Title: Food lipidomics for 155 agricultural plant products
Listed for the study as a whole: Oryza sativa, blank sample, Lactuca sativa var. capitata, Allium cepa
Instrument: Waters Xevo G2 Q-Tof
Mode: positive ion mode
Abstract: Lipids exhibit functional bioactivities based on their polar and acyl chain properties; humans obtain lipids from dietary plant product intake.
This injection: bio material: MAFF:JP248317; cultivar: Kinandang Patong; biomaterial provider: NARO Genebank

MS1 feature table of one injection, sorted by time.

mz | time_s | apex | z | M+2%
179.106 | 33 | 8.9e2 | - | -
255.197 | 33 | 7.4e2 | - | -
179.143 | 33 | 6.1e2 | - | -
246.171 | 34 | 1.3e3 | - | -
261.149 | 34 | 8.1e2 | - | -
264.166 | 34 | 7.0e2 | - | -
391.288 | 34 | 1.1e3 | - | -
227.200 | 34 | 7.1e2 | - | -
171.102 | 34 | 1.3e3 | - | -
221.156 | 34 | 6.6e2 | - | -
223.130 | 34 | 1.0e3 | - | -
269.141 | 34 | 8.6e2 | - | -
280.164 | 34 | 6.3e2 | - | -
239.170 | 35 | 8.9e2 | - | -
127.075 | 35 | 8.0e2 | - | -
257.137 | 35 | 7.3e2 | - | -
264.169 | 35 | 6.1e2 | - | -
249.206 | 35 | 1.2e3 | - | -
205.089 | 35 | 1.0e3 | - | -
267.117 | 35 | 7.4e2 | - | -
283.159 | 35 | 7.0e2 | - | -
293.220 | 35 | 6.6e2 | - | -
271.150 | 35 | 6.4e2 | - | -
185.118 | 36 | 1.1e3 | - | -
241.145 | 36 | 8.6e2 | - | -
207.163 | 36 | 6.4e2 | - | -
245.144 | 36 | 9.3e2 | - | -
228.132 | 36 | 6.2e2 | - | -
295.154 | 36 | 6.1e2 | - | -
167.071 | 36 | 5.9e2 | - | -
267.163 | 36 | 1.4e3 | - | -
253.144 | 36 | 9.5e2 | - | -
251.133 | 36 | 5.9e2 | - | -
190.959 | 37 | 1.2e3 | - | -
218.142 | 37 | 7.1e2 | - | -
332.202 | 37 | 9.1e2 | - | -
255.121 | 37 | 7.5e2 | - | -
111.083 | 37 | 7.1e2 | - | -
318.215 | 37 | 1.4e3 | - | -
205.084 | 37 | 1.1e3 | - | -
225.148 | 37 | 1.1e3 | - | -
134.117 | 37 | 1.1e3 | - | -
245.138 | 37 | 8.8e2 | - | -
223.097 | 37 | 7.8e2 | - | -
249.145 | 37 | 6.9e2 | - | -
225.112 | 38 | 1.5e3 | - | -
223.134 | 38 | 7.5e2 | - | -
211.168 | 38 | 6.3e2 | - | -
288.182 | 38 | 1.2e3 | - | -
237.178 | 38 | 1.0e3 | - | -
251.189 | 38 | 8.4e2 | - | -
251.172 | 38 | 8.0e2 | - | -
295.190 | 38 | 7.5e2 | - | -
274.162 | 38 | 6.7e2 | - | -
267.157 | 38 | 9.9e2 | - | -
253.138 | 38 | 9.7e2 | - | -
129.097 | 38 | 8.6e2 | - | -
647.388 | 38 | 7.8e2 | - | -
318.184 | 38 | 6.7e2 | - | -
243.123 | 38 | 9.5e2 | - | -
664.424 | 38 | 6.4e2 | - | -
247.174 | 38 | 6.1e2 | - | -
187.094 | 39 | 1.6e3 | - | -
223.170 | 39 | 7.2e2 | - | -
248.148 | 39 | 6.3e2 | - | -
255.159 | 39 | 1.5e3 | - | -
153.091 | 39 | 1.0e3 | - | -
157.082 | 39 | 8.7e2 | - | -
201.110 | 39 | 8.3e2 | - | -
269.175 | 40 | 1.1e3 | - | -
301.219 | 40 | 6.8e2 | - | -
257.219 | 40 | 6.6e2 | - | -
130.160 | 40 | 6.1e2 | - | -
320.230 | 40 | 8.6e2 | - | -
333.202 | 40 | 8.3e2 | - | -
171.152 | 40 | 7.6e2 | - | -
113.060 | 40 | 7.0e2 | - | -
237.151 | 40 | 6.8e2 | - | -
169.124 | 40 | 6.4e2 | - | -
111.081 | 40 | 6.3e2 | - | -
188.963 | 40 | 8.8e2 | - | -
215.132 | 40 | 7.9e2 | - | -
318.195 | 40 | 7.4e2 | - | -
213.145 | 40 | 6.7e2 | - | -
199.092 | 40 | 9.8e2 | - | -
274.166 | 40 | 9.3e2 | - | -
295.223 | 40 | 6.9e2 | - | -
201.114 | 41 | 1.2e3 | - | -
253.144 | 41 | 1.1e3 | - | -
283.150 | 41 | 6.8e2 | - | -
303.199 | 41 | 6.4e2 | - | -
239.161 | 41 | 6.0e2 | - | -
218.141 | 41 | 1.1e3 | - | -
211.094 | 41 | 8.3e2 | - | -
139.077 | 41 | 8.0e2 | - | -
173.118 | 41 | 7.2e2 | - | -
230.144 | 41 | 7.1e2 | - | -
139.051 | 41 | 1.1e3 | - | -
204.123 | 41 | 1.0e3 | - | -
301.211 | 41 | 9.5e2 | - | -
302.200 | 41 | 8.3e2 | - | -
293.211 | 41 | 8.2e2 | - | -
299.201 | 42 | 1.7e3 | - | -
229.143 | 42 | 1.4e3 | - | -
239.123 | 42 | 9.6e2 | - | -
111.078 | 42 | 9.3e2 | - | -
330.265 | 42 | 9.2e2 | - | -
181.123 | 42 | 5.9e2 | - | -
199.171 | 42 | 5.9e2 | - | -
391.283 | 42 | 1.0e3 | - | -
265.177 | 42 | 8.4e2 | - | -
262.166 | 42 | 8.0e2 | - | -
255.122 | 42 | 8.0e2 | - | -
256.226 | 42 | 7.6e2 | - | -
320.230 | 42 | 1.6e3 | - | -
269.139 | 42 | 1.3e3 | - | -
318.190 | 42 | 9.7e2 | - | -
115.075 | 42 | 1.4e3 | - | -
171.149 | 42 | 1.4e3 | - | -
111.085 | 42 | 1.2e3 | - | -
285.175 | 42 | 1.1e3 | - | -
285.133 | 42 | 9.6e2 | - | -
647.394 | 42 | 5.9e2 | - | -
333.216 | 43 | 6.2e2 | - | -
239.129 | 43 | 1.5e3 | - | -
303.195 | 43 | 6.5e2 | - | -
127.074 | 43 | 6.1e2 | - | -
129.103 | 43 | 8.0e2 | - | -
151.100 | 43 | 7.7e2 | - | -
105.954 | 43 | 6.1e2 | - | -
170.130 | 43 | 1.6e3 | - | -
243.120 | 43 | 6.5e2 | - | -
271.206 | 43 | 6.3e2 | - | -
311.188 | 43 | 5.9e2 | - | -
251.165 | 43 | 5.9e2 | - | -
299.196 | 44 | 1.1e3 | - | -
234.133 | 44 | 1.0e3 | - | -
258.125 | 44 | 8.0e2 | - | -
229.109 | 44 | 6.7e2 | - | -
260.147 | 44 | 1.2e3 | - | -
241.107 | 44 | 9.7e2 | - | -
239.132 | 44 | 1.1e3 | - | -
227.202 | 44 | 9.7e2 | - | -
288.176 | 44 | 8.9e2 | - | -
265.183 | 44 | 7.7e2 | - | -
195.138 | 44 | 7.5e2 | - | -
251.184 | 45 | 1.7e3 | - | -
199.168 | 45 | 7.4e2 | - | -
231.159 | 45 | 6.2e2 | - | -
246.171 | 45 | 1.2e3 | - | -
185.117 | 45 | 1.2e3 | - | -
197.115 | 45 | 1.0e3 | - | -
243.156 | 45 | 9.8e2 | - | -
262.164 | 45 | 9.5e2 | - | -
195.103 | 45 | 7.6e2 | - | -
237.147 | 45 | 6.5e2 | - | -
241.145 | 45 | 1.1e3 | - | -
218.140 | 45 | 1.0e3 | - | -
318.204 | 45 | 1.0e3 | - | -
251.128 | 45 | 7.3e2 | - | -
181.122 | 45 | 6.5e2 | - | -
119.093 | 45 | 9.1e2 | - | -
267.119 | 45 | 8.8e2 | - | -
256.229 | 45 | 6.4e2 | - | -
304.175 | 46 | 7.6e2 | - | -
197.155 | 46 | 1.0e3 | - | -
330.261 | 46 | 8.1e2 | - | -
538.339 | 46 | 7.9e2 | - | -
244.151 | 46 | 7.6e2 | - | -
137.094 | 46 | 6.6e2 | - | -
225.114 | 46 | 1.4e3 | - | -
275.167 | 46 | 1.4e3 | - | -
129.128 | 46 | 8.5e2 | - | -
283.158 | 46 | 7.5e2 | - | -
213.152 | 46 | 6.9e2 | - | -
263.166 | 46 | 6.2e2 | - | -
170.131 | 46 | 1.6e3 | - | -
309.207 | 46 | 8.6e2 | - | -
241.142 | 46 | 8.4e2 | - | -
249.147 | 46 | 6.6e2 | - | -
267.153 | 47 | 9.8e2 | - | -
239.163 | 47 | 9.0e2 | - | -
269.175 | 47 | 8.6e2 | - | -
255.195 | 47 | 8.3e2 | - | -
193.122 | 47 | 8.0e2 | - | -
223.134 | 47 | 7.8e2 | - | -
129.098 | 47 | 8.3e2 | - | -
199.099 | 47 | 7.7e2 | - | -
165.127 | 47 | 6.4e2 | - | -
299.202 | 47 | 6.4e2 | - | -
295.226 | 47 | 1.6e3 | - | -
229.146 | 47 | 1.6e3 | - | -
209.121 | 47 | 1.0e3 | - | -
271.153 | 47 | 8.1e2 | - | -
228.196 | 47 | 1.4e3 | - | -
225.150 | 47 | 1.3e3 | - | -
201.109 | 47 | 1.1e3 | - | -
321.250 | 47 | 9.3e2 | - | -
253.181 | 47 | 8.1e2 | - | -
277.218 | 47 | 6.6e2 | - | -
